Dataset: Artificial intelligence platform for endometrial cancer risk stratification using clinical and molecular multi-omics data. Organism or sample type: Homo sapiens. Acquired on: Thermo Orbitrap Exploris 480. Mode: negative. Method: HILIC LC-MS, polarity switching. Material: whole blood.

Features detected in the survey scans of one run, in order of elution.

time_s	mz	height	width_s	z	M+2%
90	407.317	3.8e6	13	-	-
90	212.178	3.7e6	8	-	-
90	462.331	3.6e6	13	-	-
90	237.186	3.5e6	8	-	-
90	437.364	3.4e6	12	-	-
90	93.035	3.4e6	11	-	-
90	265.148	3.3e6	49	-	-
90	289.246	3.2e6	9	-	-
90	335.223	3.1e6	10	-	-
90	245.685	3.0e6	6	-	-
90	516.377	3.0e6	13	-	-
90	219.168	3.0e6	10	-	-
90	395.317	3.0e6	10	-	-
90	552.471	2.6e6	14	-	-
90	339.200	2.6e6	42	-	-
90	559.399	2.5e6	14	-	-
90	271.228	2.4e6	10	-	-
90	545.205	2.4e6	10	-	-
90	598.505	2.3e6	13	-	-
90	510.388	2.3e6	14	-	-
90	454.362	2.1e6	12	-	-
90	201.113	2.1e6	17	-	-
90	126.996	2.0e6	14	-	-
90	613.446	2.0e6	16	-	-
90	203.083	1.9e6	14	-	-
90	253.181	1.8e6	7	-	-
90	475.343	1.8e6	14	-	-
90	98.025	1.8e6	9	-	-
90	163.077	1.8e6	12	-	-
90	419.353	1.7e6	10	-	-
90	477.322	1.7e6	13	-	-
90	167.035	1.6e6	13	-	-
90	134.047	1.5e6	7	-	-
90	270.207	8.7e6	9	-	-
90	279.614	7.8e6	23	-	-
90	232.176	7.5e6	9	2	-
90	231.168	5.5e6	9	2	-
90	303.234	5.5e6	12	-	-
90	272.207	5.5e6	9	2	-
90	609.474	5.1e6	13	1	-
90	329.190	4.4e6	12	-	-
90	273.215	4.2e6	9	2	-
90	244.175	4.1e6	8	-	-
90	580.503	3.9e6	12	-	-
90	266.189	3.7e6	9	-	-
90	251.202	3.6e6	9	-	-
90	429.301	3.6e6	10	-	-
90	605.443	3.5e6	13	-	-
90	424.352	3.4e6	11	-	-
90	409.296	3.3e6	15	-	-
90	247.199	3.3e6	10	-	-
90	282.220	3.3e6	7	-	-
90	890.591	3.1e6	12	1	-
90	469.390	3.1e6	9	-	-
90	264.210	3.1e6	8	-	-
90	459.311	2.8e6	13	-	-
90	147.045	2.8e6	16	-	-
90	225.186	2.7e6	11	-	-
90	280.622	2.5e6	40	-	-
90	209.118	2.4e6	11	-	-
90	327.218	2.4e6	12	-	-
90	588.435	2.3e6	12	-	-
90	257.183	2.2e6	9	-	-
90	211.170	2.1e6	6	-	-
90	207.066	2.0e6	10	-	-
90	351.254	2.0e6	9	-	-
90	330.237	1.9e6	13	-	-
90	460.351	1.9e6	12	-	-
90	551.395	1.8e6	13	-	-
90	470.393	1.6e6	7	-	-
90	445.299	1.6e6	9	-	-
90	146.025	1.5e6	9	-	-
90	309.207	1.5e6	9	-	-
90	254.189	1.4e6	9	-	-
90	319.264	1.4e6	7	-	-
91	233.184	8.8e6	9	2	-
91	278.226	8.6e6	10	-	-
91	286.724	8.4e6	10	-	-
91	267.197	7.3e6	9	-	-
91	569.479	5.0e6	13	1	-
91	210.163	5.0e6	5	-	-
91	541.438	4.5e6	13	-	-
91	607.458	4.3e6	14	1	-
91	563.432	4.1e6	13	-	-
91	283.228	3.9e6	10	-	-
91	221.155	3.7e6	9	-	-
91	485.385	3.3e6	8	-	-
91	211.134	3.1e6	12	-	-
91	772.528	2.7e6	9	-	-
91	209.155	2.7e6	9	-	-
91	418.305	2.7e6	14	-	-
91	242.160	2.6e6	7	-	-
91	218.160	2.5e6	9	-	-
91	479.374	2.3e6	13	-	-
91	778.575	2.2e6	11	-	-
91	511.341	2.2e6	12	-	-
91	569.420	2.0e6	13	-	-
91	116.051	1.9e6	8	-	-
91	503.338	1.9e6	7	-	-
91	230.160	1.9e6	7	-	-
91	621.510	1.9e6	13	-	-
91	447.312	1.9e6	13	-	-
91	236.680	1.7e6	7	-	-
91	112.015	1.6e6	12	-	-
91	169.098	1.6e6	3	-	-
91	173.072	1.3e6	7	-	-
91	596.529	1.2e6	10	-	-
91	594.514	1.2e6	5	-	-
92	245.184	7.6e6	9	-	-
92	392.289	7.1e6	12	-	-
92	523.437	7.0e6	13	1	-
92	185.118	6.7e6	13	-	-
92	748.528	5.9e6	9	1	-
92	165.042	5.9e6	27	-	-
92	132.082	5.9e6	15	-	-
92	405.301	5.6e6	11	1	-
92	151.040	4.9e6	12	-	-
92	481.354	4.9e6	13	1	-
92	199.170	4.2e6	11	-	-
92	377.270	3.9e6	10	-	-
92	311.223	3.5e6	12	-	-
92	407.244	3.5e6	10	1	-
92	434.336	3.4e6	11	-	-
92	852.612	3.4e6	11	1	-
92	157.087	3.3e6	12	-	-
92	183.103	3.1e6	12	-	-
92	513.357	3.0e6	13	-	-
92	241.181	2.9e6	10	-	-
92	261.215	2.4e6	9	-	-
92	249.186	2.0e6	10	-	-
92	423.312	1.8e6	14	-	-
92	477.359	1.8e6	13	-	-
92	284.236	1.7e6	7	-	-
92	241.217	1.7e6	12	-	-
92	512.404	1.7e6	12	-	-
92	553.482	1.5e6	9	-	-
92	353.270	1.3e6	5	-	-
92	142.087	6.3e6	16	-	-
92	451.343	5.9e6	17	1	-
92	327.181	5.0e6	14	-	-
92	113.024	4.6e6	14	-	-
92	309.171	4.0e6	15	-	-
92	85.030	4.0e6	16	-	-
92	170.997	3.9e6	22	-	-
92	505.353	3.1e6	13	-	-
92	281.241	3.0e6	12	-	-
92	180.034	2.9e6	10	-	-
92	132.049	2.7e6	18	-	-
92	425.327	2.3e6	22	-	-
92	304.235	2.1e6	11	-	-
92	894.618	2.1e6	9	-	-
92	257.239	1.8e6	12	-	-
92	469.353	1.8e6	9	-	-
92	119.050	1.8e6	8	-	-
92	544.408	1.8e6	13	-	-
92	225.150	1.6e6	10	-	-
92	313.119	1.6e6	6	-	-
92	307.228	1.4e6	5	-	-
92	403.286	1.4e6	7	-	-
92	217.152	1.4e6	5	-	-
92	468.318	1.3e6	7	-	-
93	387.254	3.3e6	13	-	-
93	133.051	3.3e6	28	-	-
93	75.009	2.9e6	21	-	-
93	363.254	2.6e6	13	-	-
93	541.388	2.3e6	16	-	-
93	236.105	2.2e6	13	-	-
93	254.221	1.9e6	12	-	-
93	407.280	1.8e6	14	-	-
94	615.461	6.1e6	14	1	-
94	794.569	6.1e6	9	1	-
94	435.312	6.0e6	18	-	-
94	509.385	5.9e6	18	-	-
94	561.415	4.7e6	14	1	-
94	531.369	4.1e6	11	1	-
94	239.129	3.5e6	11	-	-
94	293.176	3.4e6	13	-	-
94	438.331	3.2e6	13	-	-
94	79.957	3.0e6	38	-	-
94	481.280	2.9e6	14	-	-
94	267.698	2.3e6	10	-	-
94	457.332	1.6e6	13	-	-
94	455.338	1.5e6	5	-	-
94	473.328	1.3e6	5	-	-
94	404.362	1.3e6	8	-	-
94	195.066	1.2e6	5	-	-
94	221.067	1.2e6	7	-	-
94	792.552	6.2e6	9	1	-
94	325.184	4.6e6	39	-	-
94	746.514	4.5e6	9	1	-
94	722.513	2.5e6	8	1	-
94	417.338	1.2e6	5	-	-
95	94.981	8.2e6	20	-	-
95	331.130	1.5e6	8	-	-
96	100.934	4.1e6	63	-	-
96	206.024	2.3e6	6	-	-
96	124.007	2.0e6	13	-	-
96	469.227	1.8e6	19	-	-
96	233.067	1.4e6	6	-	-
96	180.016	1.1e6	5	-	-
96	124.040	1.1e6	7	-	-
96	96.065	8.9e5	6	-	-
98	140.010	9.5e5	11	-	-
98	293.028	7.5e5	8	-	-
98	920.601	8.6e5	8	-	-
99	187.042	6.8e5	25	-	-
99	505.390	6.2e5	3	-	-
100	896.600	4.1e6	13	1	-
100	115.921	2.2e6	60	-	-
100	99.176	7.6e5	7	-	-
100	342.265	7.4e5	12	-	-
100	287.612	6.5e5	3	-	-
100	633.448	6.3e5	6	-	-
100	120.020	5.8e5	28	-	-
100	166.018	2.0e6	16	-	-
100	510.253	1.4e6	11	-	-
100	880.607	8.8e5	6	-	-
100	890.553	6.8e5	9	-	-
100	426.331	6.4e5	8	-	-
100	242.183	4.9e5	7	-	-
101	389.091	2.8e6	13	-	-
101	453.322	1.2e6	11	-	-
101	513.415	9.8e5	5	-	-
101	840.532	8.8e5	10	-	-
101	312.172	5.9e5	22	-	-
101	921.605	5.3e5	4	-	-
101	101.934	5.2e5	15	-	-
102	854.591	1.6e6	11	-	-
102	169.098	1.2e6	14	-	-
102	469.365	8.1e5	6	-	-
102	408.284	5.4e5	9	-	-
102	88.004	5.3e5	36	-	-
102	118.927	5.1e5	27	-	-
102	163.040	6.6e5	39	-	-
102	445.300	4.8e5	3	-	-
104	895.587	3.0e6	15	-	-
104	855.594	9.5e5	10	-	-
104	390.094	6.7e5	8	-	-
104	816.531	8.4e5	13	1	-
104	506.356	5.7e5	24	-	-
104	780.553	4.9e5	7	-	-
105	96.509	9.0e5	14	-	-
106	84.009	9.7e5	26	-	-
106	93.398	6.0e5	13	-	-
106	86.989	5.2e5	6	-	-
107	129.056	6.3e6	33	-	-
107	197.068	4.2e6	12	-	-
107	248.080	5.8e5	13	-	-
107	397.223	4.8e5	14	-	-
108	867.552	1.5e6	16	-	-
108	140.035	1.4e6	40	-	-
108	839.562	9.1e5	12	-	-
108	161.046	8.2e5	21	-	-
109	197.032	5.1e6	11	-	-
109	463.308	2.1e6	12	1	-
109	210.044	7.2e5	9	-	-
109	92.025	5.7e5	19	-	-
109	599.465	5.0e5	7	-	-
110	767.542	4.6e6	17	-	-
110	866.550	2.5e6	13	-	-
110	764.522	1.6e6	14	1	-
110	898.613	1.3e6	15	-	-
110	401.306	9.4e5	13	-	-
110	222.113	7.2e5	14	-	-
110	246.075	5.2e5	8	-	-
110	838.559	1.7e6	13	-	-
110	828.574	4.8e5	20	-	-
112	762.507	1.5e6	13	1	-
112	326.187	6.3e5	22	-	-
112	413.327	7.5e5	13	-	-
112	426.331	5.5e5	8	-	-
114	468.318	6.4e5	15	-	-
114	483.289	6.3e5	22	-	-
114	72.009	5.2e5	24	-	-
115	532.372	5.4e5	11	-	-
116	122.976	3.7e6	46	-	-
116	873.604	3.6e6	14	-	-
116	612.492	6.3e5	16	-	-
116	598.454	5.0e5	9	-	-
117	842.591	7.0e6	17	1	-
117	768.553	3.8e6	16	1	-
117	844.609	3.4e6	11	1	-
117	770.569	2.6e6	15	1	15
118	128.072	2.1e6	17	-	-
118	87.045	1.4e6	10	-	-
118	872.600	7.2e6	14	-	-
118	596.437	5.5e5	10	-	-
119	738.508	6.2e5	15	-	-
119	510.292	5.3e5	13	-	-
119	633.449	4.7e5	13	-	-
120	116.928	8.7e6	6	-	-
120	618.479	5.5e5	30	-	-
120	86.989	4.8e5	22	-	-
120	485.385	2.3e6	11	1	-
120	361.104	7.3e5	30	-	-
120	87.002	6.6e5	13	-	-
120	321.280	5.9e5	11	-	-
120	249.063	5.5e5	19	-	-
121	225.150	1.2e6	11	-	-
121	244.182	5.1e5	7	-	-
122	161.009	2.2e6	54	-	-
122	265.056	1.7e6	36	-	-
122	830.591	6.5e5	11	-	-
122	366.273	2.3e6	10	-	-
122	224.023	9.8e5	28	-	-
122	212.981	9.8e5	25	-	-
122	155.083	9.5e5	26	-	-
123	122.976	3.5e6	7	-	-
123	352.174	6.1e5	9	-	-
123	135.066	6.1e5	11	-	-
123	127.001	5.1e5	26	-	-
124	177.023	1.4e6	23	-	-
125	89.024	4.9e6	15	-	-
125	116.929	7.8e6	7	-	-
125	509.288	1.5e6	14	-	-
126	819.592	2.1e6	12	-	-
126	528.273	1.3e6	46	-	-
126	552.273	1.1e6	20	-	-
126	310.174	6.5e5	21	-	-
126	756.554	5.0e5	15	-	-
126	508.304	4.8e5	15	-	-
127	846.580	8.5e6	14	1	10
127	197.007	6.8e6	34	-	-
127	93.954	6.5e5	13	-	-
127	931.618	6.4e5	11	-	-
127	280.067	1.6e6	15	-	-
127	287.612	5.5e5	34	-	-
128	122.976	3.1e6	5	-	-
128	166.994	1.3e6	42	-	-
128	149.028	8.0e5	15	-	-
128	397.169	6.3e5	27	-	-
128	820.598	5.9e5	12	-	-
129	506.289	6.1e5	27	-	-
129	90.732	1.2e6	12	-	-
129	175.025	4.9e5	17	-	-
130	814.560	2.0e6	14	1	-
130	507.273	1.3e6	11	1	-
130	556.331	5.5e5	11	-	-
130	757.502	5.4e5	9	-	-
131	115.040	5.4e6	22	1	-
131	113.024	5.0e6	22	-	-
131	89.024	4.8e6	12	-	-
131	842.550	2.2e6	9	-	-
131	174.056	1.7e6	15	-	-
131	93.842	1.3e6	13	-	-
131	954.568	8.3e5	9	-	-
131	90.843	6.3e5	10	-	-
131	198.010	5.8e5	19	-	-
131	802.559	5.8e5	13	-	-
131	131.035	4.8e5	29	-	-
131	85.004	1.1e6	29	-	-
131	109.041	5.4e5	24	-	-
132	141.017	1.8e6	26	-	-
132	158.061	1.6e6	24	-	-
132	177.040	5.8e5	14	-	-
132	345.094	5.0e5	5	-	-
132	803.562	5.0e5	7	-	-
133	116.929	7.7e6	4	-	-
133	169.012	1.4e6	26	-	-
133	504.273	1.3e6	29	-	-
133	874.617	1.3e6	6	1	-
133	130.066	1.2e6	15	-	-
133	93.046	4.8e5	11	-	-
133	483.272	6.8e5	10	-	-
134	71.050	1.3e6	8	-	-
134	227.054	1.0e6	5	-	-
135	87.014	7.2e5	11	-	-
135	87.012	2.0e6	5	-	-
135	144.967	1.1e6	5	-	-
135	788.545	4.8e5	5	-	-
136	790.514	1.3e6	5	1	-
136	728.523	4.9e5	9	-	-
137	740.523	1.6e6	20	1	-
137	469.364	1.4e6	8	1	-
137	88.060	9.4e5	3	-	-
137	82.505	8.3e5	19	-	-
137	717.526	6.8e5	7	-	-
137	481.389	6.1e5	28	-	-
137	746.560	5.4e5	3	-	-
137	204.067	6.1e6	26	1	-
138	764.496	1.7e6	8	1	48
138	819.545	1.7e6	11	-	-
138	223.049	1.2e6	11	-	-
138	134.047	6.9e5	39	-	-
138	631.433	6.4e5	3	-	-
138	500.383	4.9e5	9	-	-
139	257.078	4.1e6	9	1	-
139	451.343	2.9e6	33	-	-
139	431.317	2.4e6	13	1	-
139	405.265	1.8e6	10	-	-
139	455.337	1.4e6	19	-	-
139	555.443	1.1e6	10	-	-
139	513.358	9.2e5	8	-	-
139	866.463	9.0e5	9	1	86
139	405.374	7.4e5	13	-	-
139	463.377	5.4e5	11	-	-
139	88.171	4.8e5	10	-	-
139	473.364	7.2e6	14	1	-
139	417.301	3.8e6	14	1	-
139	122.976	3.6e6	19	-	-
